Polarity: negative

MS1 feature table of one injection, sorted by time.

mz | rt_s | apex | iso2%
344.084 | 495 | 9.8e4 | -
361.959 | 496 | 1.2e5 | -
166.044 | 496 | 4.9e5 | -
211.002 | 496 | 3.8e5 | -
309.024 | 496 | 2.5e5 | -
318.084 | 496 | 1.7e5 | -
278.181 | 496 | 1.6e5 | -
332.993 | 496 | 1.6e5 | -
277.936 | 496 | 1.5e5 | -
465.068 | 497 | 4.7e4 | -
345.068 | 497 | 4.4e4 | -
308.067 | 498 | 5.0e5 | -
346.119 | 498 | 3.0e5 | -
278.070 | 498 | 2.0e5 | -
326.073 | 498 | 1.7e5 | -
294.053 | 498 | 1.6e5 | -
541.064 | 499 | 6.4e4 | -
273.072 | 499 | 2.5e5 | -
392.065 | 499 | 2.4e5 | -
408.085 | 500 | 3.8e4 | -
487.040 | 500 | 2.4e5 | -
321.064 | 500 | 2.1e5 | -
310.067 | 500 | 1.8e5 | -
505.051 | 502 | 3.9e4 | -
278.046 | 503 | 1.6e5 | -
381.086 | 503 | 5.6e4 | -
422.079 | 503 | 5.1e4 | -
363.075 | 503 | 4.3e4 | -
423.076 | 503 | 1.6e5 | -
453.032 | 503 | 1.4e5 | -
316.061 | 503 | 1.4e5 | -
437.074 | 505 | 7.4e4 | -
451.070 | 505 | 6.4e4 | -
287.039 | 505 | 6.3e4 | -
328.061 | 505 | 4.4e5 | -
192.989 | 505 | 4.1e5 | -
102.020 | 505 | 3.0e5 | -
273.073 | 505 | 2.9e5 | -
305.052 | 505 | 1.4e5 | -
429.075 | 505 | 1.1e5 | -
